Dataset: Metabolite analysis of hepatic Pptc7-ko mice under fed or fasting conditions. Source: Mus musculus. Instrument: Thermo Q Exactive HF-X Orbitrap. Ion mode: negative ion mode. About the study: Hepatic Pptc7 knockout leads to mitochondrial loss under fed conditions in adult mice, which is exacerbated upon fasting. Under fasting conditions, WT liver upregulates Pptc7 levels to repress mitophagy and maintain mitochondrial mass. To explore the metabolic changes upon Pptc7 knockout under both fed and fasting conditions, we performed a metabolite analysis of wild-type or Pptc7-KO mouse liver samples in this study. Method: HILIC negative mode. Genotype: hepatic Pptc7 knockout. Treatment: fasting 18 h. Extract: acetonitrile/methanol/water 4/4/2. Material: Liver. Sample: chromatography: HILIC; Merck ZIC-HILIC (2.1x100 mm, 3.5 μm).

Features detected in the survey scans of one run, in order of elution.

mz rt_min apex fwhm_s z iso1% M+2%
241.941 1.83 9.2e5 6 - - -
157.962 1.83 1.4e6 6 - - -
80.964 1.83 1.1e6 7 - - -
79.956 1.83 9.6e5 12 - - -
72.992 1.84 1.7e6 11 - - -
503.265 1.84 9.2e5 17 - - -
100.003 1.87 7.6e5 13 - - -
209.012 1.88 5.4e5 8 - - -
286.041 1.89 5.9e5 52 - - -
457.281 1.90 1.6e6 9 1 24 -
455.265 1.90 1.5e6 17 1 31 -
477.249 1.90 6.0e5 10 - - -
429.249 1.90 5.9e5 16 - - -
209.045 1.90 5.3e5 24 - - -
595.290 1.92 9.9e5 31 - - -
517.283 1.92 8.8e5 23 1 25 -
431.265 1.92 6.7e5 15 - - -
165.055 1.92 5.5e5 16 - - -
133.050 1.92 5.2e5 17 - - -
205.035 1.92 1.7e6 46 - - -
91.029 1.92 8.6e5 44 - - -
516.288 1.93 3.0e6 18 - - -
597.290 1.93 5.3e5 14 - - -
145.050 1.94 1.1e6 6 - - -
143.070 1.94 9.3e5 7 - - -
159.102 1.95 1.7e6 6 - - -
351.218 1.96 3.1e6 10 1 24 -
180.033 1.96 2.5e6 11 - - -
124.006 1.97 4.2e6 8 - - -
118.058 1.99 2.7e6 10 - - -
768.546 1.99 5.6e5 40 - - -
596.288 2.00 1.7e6 30 - - -
208.064 2.00 1.3e6 17 - - -
594.272 2.00 5.7e5 11 - - -
135.970 2.01 2.5e6 51 - - -
151.039 2.01 5.7e5 12 - - -
133.945 2.01 5.5e5 10 - - -
151.060 2.02 2.6e6 13 1 7 -
197.042 2.02 2.8e6 22 1 9 -
857.518 2.02 6.9e5 27 - - -
117.136 2.02 5.2e5 7 - - -
137.986 2.03 1.7e6 21 - - -
254.176 2.07 5.8e5 15 - - -
345.170 2.08 8.6e5 7 1 25 -
103.003 2.08 6.5e5 7 - - -
885.550 2.09 4.8e6 26 1 50 18
349.202 2.09 1.8e6 17 1 26 -
256.191 2.09 8.6e5 14 - - -
555.272 2.09 8.3e5 10 1 35 -
507.273 2.09 7.7e5 9 - - -
261.134 2.09 6.0e5 9 - - -
150.001 2.09 6.0e5 15 - - -
129.055 2.10 4.8e6 11 1 7 -
93.008 2.10 1.3e6 49 - - -
202.033 2.10 7.6e5 29 - - -
407.280 2.12 1.7e6 12 1 27 -
291.021 2.12 1.0e6 13 - - -
405.264 2.13 2.8e6 9 1 31 -
384.152 2.13 1.5e6 13 - - -
199.058 2.13 9.9e5 14 - - -
503.268 2.13 9.0e5 7 - - -
213.043 2.13 8.3e5 13 - - -
471.311 2.13 7.5e5 6 1 35 -
129.055 2.18 3.1e6 2 - - -
71.049 2.18 6.7e5 18 - - -
119.059 2.18 5.7e5 16 - - -
128.017 2.20 1.8e6 15 - - -
228.160 2.20 7.9e5 12 - - -
130.956 2.20 7.8e5 21 - - -
129.055 2.20 3.2e6 5 - - -
85.003 2.20 2.0e6 43 - - -
117.928 2.20 1.6e6 25 - - -
436.857 2.20 1.1e6 41 - - -
362.205 2.20 1.1e6 9 - - -
134.894 2.20 7.3e5 9 - - -
363.218 2.20 6.6e5 12 - - -
194.905 2.20 5.7e5 9 - - -
115.075 2.20 5.1e5 11 - - -
112.987 2.21 2.3e6 34 - - -
470.828 2.21 9.0e5 19 1 38 -
157.123 2.21 8.8e5 12 - - -
157.086 2.21 8.7e5 19 - - -
232.694 2.21 8.7e5 5 - - -
154.876 2.21 5.9e5 11 - - -
199.170 2.22 1.2e6 15 - - -
208.072 2.22 6.4e5 19 - - -
74.024 2.22 5.7e5 44 - - -
361.202 2.23 4.6e6 10 - - -
84.950 2.23 3.2e6 49 - - -
173.008 2.23 3.1e6 47 1 8 -
379.212 2.23 2.1e6 16 1 28 -
352.858 2.23 1.5e6 13 1 25 -
274.880 2.23 1.1e6 14 - - -
148.061 2.23 1.1e6 17 - - -
281.089 2.23 1.1e6 9 - - -
452.817 2.23 1.0e6 21 1 30 -
227.022 2.23 9.2e5 7 - - -
530.279 2.23 8.3e5 24 - - -
83.024 2.23 7.6e5 39 - - -
439.194 2.23 7.0e5 26 - - -
143.107 2.23 6.8e5 13 - - -
597.306 2.23 6.4e5 7 - - -
295.887 2.23 6.3e5 10 - - -
216.124 2.23 5.9e5 11 - - -
305.000 2.23 5.2e5 8 - - -
599.320 2.24 4.7e6 9 1 32 7
294.888 2.24 4.3e6 15 - - -
158.081 2.24 3.8e6 21 1 8 -
714.508 2.24 3.7e6 10 1 45 14
129.018 2.24 3.2e6 41 - - -
293.945 2.24 2.3e6 13 - - -
740.524 2.24 2.3e6 10 1 44 -
326.056 2.24 2.3e6 8 1 15 -
281.248 2.24 2.0e6 44 - - -
430.835 2.24 1.6e6 9 1 41 18
742.539 2.24 1.6e6 10 1 49 -
71.013 2.24 1.2e6 44 - - -
130.086 2.24 1.1e6 21 - - -
379.252 2.24 1.1e6 21 1 26 -
464.000 2.24 9.9e5 6 - - -
365.233 2.24 9.0e5 36 - - -
528.264 2.24 8.9e5 25 1 34 -
222.026 2.24 8.8e5 16 - - -
196.064 2.24 8.1e5 17 - - -
541.978 2.24 7.9e5 7 - - -
129.091 2.24 7.1e5 7 - - -
550.361 2.24 7.0e5 13 - - -
412.825 2.24 6.2e5 8 - - -
571.289 2.24 6.2e5 9 1 36 -
250.986 2.24 6.0e5 7 - - -
190.054 2.24 5.6e5 14 - - -
328.964 2.24 5.6e5 9 - - -
206.082 2.25 3.2e6 19 1 15 -
482.011 2.25 3.1e6 7 1 27 13
200.129 2.25 3.0e6 7 - - -
111.008 2.25 1.9e6 42 - - -
186.113 2.25 1.6e6 7 - - -
275.930 2.25 1.3e6 8 - - -
279.233 2.25 9.9e5 44 1 24 -
251.078 2.25 8.1e5 20 - - -
227.201 2.25 7.8e5 10 - - -
139.006 2.25 7.5e5 6 - - -
192.066 2.25 7.3e5 9 - - -
171.102 2.25 5.8e5 32 - - -
253.217 2.25 5.8e5 13 - - -
393.265 2.25 5.7e5 7 - - -
712.492 2.25 5.3e5 39 - - -
142.998 2.26 3.3e6 43 1 7 -
177.022 2.26 1.6e6 6 - - -
101.060 2.26 1.5e6 12 - - -
294.942 2.26 1.5e6 15 - - -
115.039 2.26 1.4e6 5 - - -
512.838 2.26 1.4e6 36 - - -
145.013 2.26 1.3e6 41 - - -
440.106 2.26 1.3e6 17 - - -
145.086 2.26 1.2e6 7 - - -
125.023 2.26 1.1e6 14 - - -
255.000 2.26 1.1e6 6 - - -
201.113 2.26 1.1e6 7 - - -
170.081 2.26 1.1e6 12 - - -
155.946 2.26 8.3e5 20 - - -
313.898 2.26 8.3e5 13 - - -
85.028 2.26 7.8e5 18 - - -
174.961 2.26 6.8e5 20 - - -
96.008 2.26 6.2e5 37 - - -
187.097 2.26 5.6e5 9 - - -
434.806 2.26 5.2e5 14 - - -
174.954 2.27 3.1e6 24 - - -
533.186 2.27 2.3e6 21 1 25 -
372.865 2.27 1.7e6 13 - - -
137.035 2.27 1.7e6 15 - - -
572.805 2.27 1.5e6 16 1 44 34
522.330 2.27 9.8e5 25 - - -
370.923 2.27 7.0e5 17 - - -
386.077 2.27 6.0e5 18 - - -
376.890 2.27 5.6e5 24 - - -
494.828 2.28 1.6e6 35 1 33 26
392.851 2.28 1.1e6 40 - - -
185.012 2.29 3.7e6 20 - - -
314.873 2.29 1.4e6 39 - - -
133.945 2.29 1.0e6 12 - - -
134.146 2.29 7.6e5 11 - - -
231.019 2.29 7.1e5 11 - - -
233.153 2.29 6.0e5 10 - - -
172.809 2.29 5.7e5 15 - - -
514.836 2.29 5.4e5 8 - - -
374.894 2.29 4.3e6 65 - - -
156.943 2.29 5.5e5 20 - - -
135.970 2.31 2.5e6 26 - - -
148.906 2.31 8.7e5 17 - - -
254.961 2.34 3.2e6 27 - - -
336.909 2.34 1.2e6 35 - - -
173.957 2.35 4.5e6 26 - - -
392.905 2.35 1.7e6 28 - - -
135.043 2.35 1.6e6 24 - - -
414.887 2.35 1.3e6 35 - - -
315.927 2.35 1.2e6 23 - - -
474.854 2.35 1.2e6 37 1 28 -
305.023 2.35 1.1e6 12 - - -
396.931 2.35 9.5e5 36 1 20 -
516.810 2.35 7.9e5 19 - - -
330.901 2.35 5.6e5 27 - - -
309.095 2.36 4.3e6 24 1 12 -
516.289 2.36 1.9e6 30 - - -
332.884 2.36 1.4e6 43 1 23 13
254.906 2.36 9.5e5 45 - - -
594.788 2.36 6.9e5 21 - - -
534.820 2.36 6.3e5 13 - - -
249.063 2.37 7.8e5 14 - - -
396.876 2.37 5.5e5 20 - - -
140.009 2.37 3.4e6 11 - - -
146.907 2.37 1.7e6 17 - - -
112.014 2.37 7.5e5 12 - - -
172.036 2.37 7.5e5 11 - - -
178.071 2.38 1.7e6 21 - - -
147.029 2.38 1.6e6 10 - - -
97.003 2.38 1.0e6 10 - - -
183.015 2.38 8.4e5 10 - - -
142.014 2.38 7.0e5 32 - - -
456.843 2.38 5.7e5 32 - - -
233.978 2.39 7.4e5 17 - - -
167.979 2.39 5.1e5 13 - - -
267.093 2.40 1.3e6 23 - - -
131.070 2.41 2.0e6 17 - - -
135.065 2.41 7.5e5 22 - - -
107.035 2.42 1.2e6 23 - - -
118.058 2.43 2.3e6 6 - - -
375.894 2.43 9.9e5 43 - - -
198.061 2.43 8.7e5 16 - - -
312.095 2.43 5.3e5 24 - - -
85.003 2.45 2.1e6 50 - - -
91.029 2.46 8.1e5 5 - - -
124.001 2.47 1.6e6 13 - - -
114.935 2.48 4.2e6 2 - - -
328.116 2.49 7.1e5 22 - - -
91.029 2.49 7.0e5 2 - - -
330.089 2.50 1.5e6 13 - - -
356.121 2.50 6.5e5 11 - - -
337.236 2.50 5.8e5 80 - - -
135.030 2.52 1.5e6 8 - - -
408.059 2.52 5.6e5 22 - - -
114.935 2.53 4.2e6 7 - - -
304.063 2.53 2.9e6 10 1 11 -
384.152 2.53 2.7e6 10 1 17 -
123.901 2.53 2.1e6 17 - - -
171.042 2.53 1.9e6 16 - - -
75.008 2.53 1.5e6 11 - - -
229.035 2.53 1.2e6 28 - - -
116.024 2.54 1.6e6 64 - - -
398.131 2.54 8.3e5 24 1 18 -
370.100 2.54 8.7e5 8 - - -
213.037 2.54 6.1e5 10 - - -
303.070 2.55 9.2e5 11 - - -
91.029 2.57 8.0e5 5 - - -
99.008 2.59 2.3e6 4 - - -
103.003 2.60 1.8e6 6 - - -
119.946 2.60 1.0e6 24 - - -
123.901 2.61 2.5e6 31 - - -
124.001 2.62 1.9e6 9 - - -
116.933 2.62 1.9e6 7 - - -
208.934 2.62 1.7e6 15 - - -
125.899 2.62 9.7e5 42 - - -
116.972 2.62 8.7e5 22 - - -
130.956 2.62 6.6e5 16 - - -
112.998 2.63 7.1e5 12 - - -
210.931 2.64 6.8e5 12 - - -
235.953 2.65 2.5e6 121 - - -
124.001 2.65 2.1e6 2 - - -
237.033 2.65 5.9e5 23 - - -
119.975 2.66 2.5e6 21 - - -
132.867 2.66 6.1e5 31 - - -
135.970 2.67 2.2e6 11 - - -
91.029 2.67 8.4e5 10 - - -
167.931 2.67 5.4e5 43 - - -
285.207 2.67 1.7e6 14 - - -
202.033 2.67 1.7e6 15 - - -
199.058 2.67 1.5e6 20 - - -
291.021 2.67 9.2e5 16 - - -
361.202 2.69 2.1e6 18 1 26 -
118.058 2.69 2.6e6 22 1 12 -
141.123 2.70 5.2e5 11 - - -
186.113 2.71 8.7e5 12 - - -
140.907 2.71 6.8e5 14 - - -
117.136 2.71 6.5e5 9 - - -
154.876 2.71 6.2e5 12 - - -
147.079 2.71 5.6e5 10 - - -
244.897 2.73 6.7e5 18 - - -
116.933 2.75 1.7e6 3 - - -
140.985 2.75 8.6e5 42 - - -
555.273 2.75 8.3e5 21 1 34 -
136.006 2.77 3.3e6 21 1 4 -
114.935 2.78 3.8e6 6 - - -
276.969 2.83 1.1e6 24 - - -
113.021 2.83 5.1e5 16 - - -
146.850 2.85 6.7e5 6 - - -
116.928 2.86 2.1e6 5 - - -
116.933 2.86 1.7e6 10 - - -
267.160 2.86 6.2e5 17 - - -
135.970 2.87 2.3e6 20 - - -
313.931 2.87 7.6e5 48 - - -
594.272 2.89 2.3e6 31 1 25 -
135.134 2.91 5.3e5 6 - - -
91.029 2.92 8.6e5 12 - - -
509.289 2.92 8.3e5 19 - - -
128.017 2.92 7.2e5 39 - - -
134.929 2.95 1.3e6 10 - - -
135.130 2.95 6.4e5 9 - - -
103.039 2.96 2.2e6 7 - - -
157.012 2.96 1.6e6 18 - - -
670.289 2.97 7.2e5 20 - - -
385.223 2.97 6.9e5 26 1 24 -
135.000 2.97 5.4e5 3 - - -
261.024 2.97 5.2e5 14 - - -
119.975 3.01 2.5e6 11 - - -
116.933 3.01 1.5e6 7 - - -
91.029 3.01 1.0e6 7 - - -
175.024 3.01 5.9e5 20 - - -
200.129 3.02 2.8e6 30 - - -
347.073 3.03 4.4e6 14 1 14 -
93.008 3.04 1.3e6 41 - - -
507.273 3.04 1.3e6 25 1 33 -
201.113 3.08 5.9e5 14 - - -
91.029 3.09 8.0e5 4 - - -
119.975 3.15 2.4e6 60 - - -
84.950 3.17 2.4e6 3 - - -
93.008 3.17 1.3e6 5 - - -
375.054 3.17 7.7e5 21 - - -
390.945 3.17 5.6e5 24 - - -
309.025 3.17 6.2e5 9 - - -
217.034 3.19 4.6e6 26 - - -
91.029 3.19 8.4e5 4 - - -
299.037 3.19 1.3e6 26 - - -
116.933 3.21 1.8e6 45 - - -
123.901 3.21 1.2e6 78 - - -
136.027 3.22 2.8e6 23 - - -
220.008 3.24 3.5e6 25 1 6 -
483.086 3.24 1.6e6 13 1 19 -
308.996 3.24 8.8e5 26 - - -
134.928 3.24 8.5e5 10 - - -
401.082 3.25 4.7e6 13 1 15 -
93.008 3.25 1.3e6 6 - - -
135.131 3.26 9.4e5 3 - - -
135.060 3.26 7.0e5 10 - - -
333.094 3.27 1.1e6 24 - - -
591.117 3.27 5.5e5 12 - - -
116.928 3.28 3.5e6 72 - - -
279.039 3.28 3.5e6 31 1 12 -
347.047 3.28 7.2e5 21 - - -
516.281 3.28 5.9e5 7 - - -
116.024 3.29 1.6e6 24 - - -
326.069 3.29 1.0e6 21 - - -
91.029 3.29 9.7e5 5 - - -
85.003 3.29 1.8e6 19 - - -
124.006 3.29 7.6e5 30 - - -
286.068 3.29 6.0e5 19 - - -
281.036 3.30 1.0e6 32 - - -
328.040 3.30 8.5e5 16 - - -
122.024 3.30 6.6e5 24 - - -
111.019 3.31 3.7e6 26 1 6 -
158.938 3.31 6.6e5 142 - - -
200.056 3.32 2.2e6 21 - - -
331.078 3.33 2.9e6 13 1 13 -
509.113 3.33 1.8e6 11 1 23 -
210.044 3.33 1.7e6 39 - - -
152.034 3.33 1.6e6 20 - - -
82.029 3.33 1.5e6 19 - - -
361.125 3.33 1.1e6 26 1 20 -
458.984 3.33 7.4e5 13 - - -
244.059 3.33 6.4e5 21 - - -
140.034 3.36 1.4e6 18 - - -
303.029 3.36 1.2e6 13 1 15 -
462.955 3.36 5.2e5 12 - - -
347.109 3.37 2.2e6 14 - - -
168.033 3.37 2.0e6 19 - - -
382.008 3.37 1.1e6 12 - - -
242.817 3.37 9.6e5 7 - - -
407.068 3.37 8.4e5 13 - - -
243.304 3.37 8.2e5 3 - - -
416.167 3.37 6.8e5 23 - - -
84.950 3.38 2.7e6 44 - - -
245.077 3.41 2.2e6 14 1 10 -
283.191 3.41 7.2e5 19 - - -
264.000 3.41 7.0e5 12 - - -
91.029 3.44 9.3e5 8 - - -
186.113 3.46 8.6e5 27 - - -
197.042 3.50 9.6e5 21 - - -
512.838 3.50 7.0e5 41 - - -
171.986 3.50 5.9e5 24 - - -
516.810 3.50 5.8e5 35 - - -
209.066 3.50 5.5e5 21 - - -
169.011 3.51 6.8e5 25 - - -
112.051 3.52 1.5e6 25 - - -
168.015 3.53 8.9e5 10 - - -
149.045 3.55 5.5e5 21 - - -
255.089 3.55 5.2e5 21 - - -
91.029 3.60 8.4e5 3 - - -
124.001 3.62 1.7e6 21 - - -
93.008 3.62 1.2e6 22 - - -
456.843 3.62 5.3e5 24 - - -
434.861 3.63 3.5e6 70 1 27 19
